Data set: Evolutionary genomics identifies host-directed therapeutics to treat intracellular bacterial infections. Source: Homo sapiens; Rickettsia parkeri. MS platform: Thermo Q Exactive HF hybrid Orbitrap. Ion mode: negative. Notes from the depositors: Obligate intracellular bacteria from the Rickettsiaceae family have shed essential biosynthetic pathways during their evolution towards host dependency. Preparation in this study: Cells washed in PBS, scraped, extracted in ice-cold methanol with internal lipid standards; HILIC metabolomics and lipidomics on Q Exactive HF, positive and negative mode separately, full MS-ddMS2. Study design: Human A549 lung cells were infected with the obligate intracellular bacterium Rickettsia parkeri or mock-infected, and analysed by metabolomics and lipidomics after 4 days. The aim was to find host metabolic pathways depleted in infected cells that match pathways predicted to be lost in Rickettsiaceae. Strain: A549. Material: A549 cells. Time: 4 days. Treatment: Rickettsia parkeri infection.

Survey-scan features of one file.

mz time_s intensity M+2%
508.349 181 5.5e5 -
358.151 181 4.5e5 -
749.493 181 4.2e5 -
366.226 181 3.8e5 -
236.105 181 3.6e5 -
473.282 181 3.3e5 -
727.611 181 3.3e5 -
580.386 181 2.8e5 -
299.259 181 2.4e5 -
400.296 181 2.0e5 -
445.255 181 1.4e6 -
667.490 181 8.9e5 -
466.300 181 6.8e5 -
269.212 181 3.9e5 -
266.151 181 3.8e5 -
279.931 181 3.3e5 -
423.260 181 3.2e5 -
352.213 181 3.1e5 -
369.300 181 3.0e5 -
685.563 181 3.0e5 -
282.575 181 2.7e5 -
379.225 181 2.7e5 -
423.275 181 2.6e5 -
437.291 181 2.3e5 -
381.174 181 2.2e5 -
585.487 181 8.9e5 -
527.258 181 3.9e5 -
329.249 181 2.7e5 -
271.228 181 2.6e5 -
417.223 181 2.2e5 -
439.237 182 5.6e5 -
304.236 182 4.0e5 -
481.331 182 3.3e5 -
422.350 182 4.5e5 -
375.275 183 2.7e5 -
562.352 183 5.3e5 -
560.336 183 5.0e5 -
429.277 184 2.4e5 -
453.322 184 5.1e5 -
629.311 185 4.7e5 -
233.154 185 3.0e5 -
989.670 185 1.4e6 44
797.580 185 1.3e6 21
242.176 185 9.7e5 -
462.506 185 2.1e5 -
492.109 186 1.6e6 102
549.337 186 8.6e5 -
496.103 186 7.0e5 -
650.356 186 6.4e5 -
1018.722 186 5.7e5 -
255.822 186 5.6e5 -
257.819 186 4.0e5 -
1441.890 186 3.6e5 -
298.130 186 3.3e5 -
449.296 186 2.1e5 -
1419.908 186 3.9e5 -
250.145 186 2.7e5 -
623.295 186 2.4e5 -
427.306 187 9.9e5 -
615.296 187 4.0e5 -
652.237 187 3.5e5 -
548.311 187 1.2e6 -
449.349 187 6.7e5 -
383.317 187 3.9e5 -
393.295 187 2.8e5 -
584.300 187 1.8e6 -
550.283 187 1.5e6 -
523.263 187 5.7e5 -
462.290 188 7.9e5 -
478.330 188 2.7e5 -
375.275 188 2.1e5 -
462.326 189 2.6e5 -
956.121 190 6.2e5 -
448.310 190 2.1e5 -
389.268 190 6.8e5 -
639.541 190 6.5e5 -
640.399 190 4.1e5 -
471.270 190 2.9e5 -
375.252 190 2.5e5 -
403.252 190 2.3e5 -
473.306 190 2.2e5 -
492.316 190 2.1e5 -
690.183 191 8.4e5 -
524.323 191 3.3e5 -
512.286 191 2.6e5 -
578.349 191 2.0e5 -
242.176 192 1.7e6 -
644.394 192 3.8e5 -
405.266 192 2.2e5 -
467.320 192 1.5e6 -
634.297 192 9.4e5 -
590.383 192 2.5e5 -
301.791 192 2.0e5 -
544.386 193 2.9e5 -
351.252 193 2.0e5 -
451.310 193 1.0e6 -
386.327 193 2.9e5 -
580.363 194 5.5e5 -
478.330 194 5.9e5 -
446.331 194 1.5e6 -
439.322 194 5.0e5 -
636.425 195 4.9e5 -
622.409 195 3.1e5 -
432.315 195 2.1e5 -
610.409 195 4.2e5 -
596.394 195 3.4e5 -
604.365 195 2.4e5 -
378.276 196 9.7e5 -
606.379 196 7.9e5 -
373.296 196 3.8e5 -
970.137 196 4.4e5 -
684.293 196 4.4e5 -
524.152 197 2.5e5 -
393.284 197 3.0e5 -
666.252 197 3.0e5 -
469.266 197 2.2e5 -
441.250 198 6.4e5 -
427.234 198 4.8e5 -
467.338 198 1.3e6 -
381.229 198 7.3e5 -
453.322 198 6.3e5 -
443.293 198 5.6e5 27
662.442 198 2.9e5 -
417.206 198 2.3e5 -
453.395 198 2.1e5 -
648.425 198 1.9e5 -
345.280 199 5.1e5 -
297.280 199 2.4e5 -
355.322 199 5.4e5 -
901.548 199 5.2e5 -
899.504 199 4.4e5 -
422.364 199 2.8e5 -
383.296 200 1.6e6 -
449.249 200 2.0e5 -
498.363 200 2.8e5 -
628.399 200 2.6e5 -
734.291 200 3.2e5 -
399.311 200 2.8e5 -
369.301 201 3.6e5 -
381.337 201 6.4e5 -
560.373 201 2.8e5 -
771.502 202 2.7e5 -
534.357 203 1.6e6 7
984.152 203 7.1e5 -
415.283 203 5.7e5 -
665.557 203 4.7e5 -
674.497 203 4.3e5 -
763.457 203 2.7e5 -
401.267 203 2.6e5 -
429.268 203 2.5e5 -
518.331 203 2.4e5 -
509.331 203 4.0e5 -
445.260 203 2.3e5 -
662.441 203 2.1e5 -
403.264 203 2.0e5 -
616.359 203 1.9e5 -
429.337 204 7.6e5 -
590.240 204 5.7e5 -
479.374 204 4.4e5 -
594.415 205 5.9e5 -
423.384 205 5.7e5 -
562.352 205 5.3e5 -
580.399 205 4.9e5 -
935.551 205 3.0e5 -
778.561 206 4.3e5 19
321.280 206 1.3e6 -
460.347 206 4.3e5 -
951.545 206 3.8e5 29
764.545 206 2.5e5 -
701.254 206 2.0e5 -
560.372 207 7.3e5 -
806.557 207 5.7e5 -
792.540 207 3.9e5 -
596.430 207 5.6e5 -
582.415 207 3.8e5 -
743.264 207 3.4e5 -
680.268 208 4.9e5 -
768.483 208 3.9e5 -
486.362 208 2.3e5 -
534.193 208 2.2e5 -
477.358 208 1.8e6 -
403.306 208 1.3e6 -
674.497 208 6.7e5 -
400.307 208 2.8e5 -
393.276 209 1.3e6 -
463.344 209 6.3e5 -
313.078 209 4.3e5 -
443.338 209 3.2e5 -
699.237 209 2.8e5 -
630.368 209 2.3e5 -
641.573 209 1.4e6 -
528.390 209 9.9e5 -
701.610 209 8.6e5 -
702.614 209 7.1e5 -
509.352 209 6.3e5 -
717.248 209 5.2e5 -
544.280 209 3.2e5 -
379.252 209 1.8e6 -
351.251 209 1.8e6 -
265.148 209 1.7e6 -
